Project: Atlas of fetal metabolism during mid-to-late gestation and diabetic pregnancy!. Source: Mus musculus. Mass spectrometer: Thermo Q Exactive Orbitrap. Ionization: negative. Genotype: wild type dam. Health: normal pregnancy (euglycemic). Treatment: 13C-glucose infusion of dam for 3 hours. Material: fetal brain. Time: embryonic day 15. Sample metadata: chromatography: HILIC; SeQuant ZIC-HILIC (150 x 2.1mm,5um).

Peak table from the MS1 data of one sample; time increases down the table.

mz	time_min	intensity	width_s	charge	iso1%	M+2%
182.898	0.44	5.4e4	13	-	-	-
143.914	0.44	1.7e4	17	-	-	-
167.052	0.55	2.1e4	13	-	-	-
182.898	0.95	6.1e4	14	-	-	-
182.941	0.95	1.2e4	37	-	-	-
182.997	1.12	2.7e4	31	-	-	-
166.047	1.18	1.6e4	27	-	-	-
182.937	1.23	8.5e4	14	-	-	-
182.956	1.29	6.9e4	17	-	-	-
184.892	1.29	2.0e4	48	-	-	-
882.524	1.40	2.3e5	21	-	-	-
857.514	1.40	1.8e5	18	1	63	-
832.510	1.40	1.2e5	15	-	-	-
182.934	1.40	1.1e5	76	-	-	-
806.494	1.40	1.1e5	13	-	-	-
838.555	1.40	7.8e4	13	-	-	-
547.134	1.40	7.0e4	33	-	-	-
892.566	1.45	2.3e5	24	1	52	-
121.321	1.45	2.2e5	21	-	-	-
255.184	1.45	1.9e5	24	-	-	-
469.246	1.45	1.8e5	27	-	-	-
772.525	1.45	1.8e5	18	1	52	-
722.510	1.45	1.8e5	24	1	37	-
637.303	1.45	1.5e5	27	1	37	-
894.580	1.45	1.5e5	36	1	55	-
326.145	1.45	1.5e5	21	-	-	-
367.356	1.45	1.3e5	21	-	-	-
335.151	1.45	1.1e5	24	-	-	-
428.205	1.45	8.4e4	24	-	-	-
760.485	1.45	8.4e4	15	-	-	-
339.325	1.45	8.4e4	30	-	-	-
359.143	1.45	6.8e4	27	-	-	-
797.554	1.45	6.4e4	41	-	-	-
87.837	1.45	5.8e4	32	-	-	-
184.932	1.45	3.7e4	113	-	-	-
88.061	1.50	2.3e5	32	-	-	-
485.233	1.50	2.2e5	27	-	-	-
547.236	1.50	2.1e5	18	-	-	-
814.519	1.50	2.0e5	33	1	57	-
864.535	1.50	1.9e5	27	1	59	-
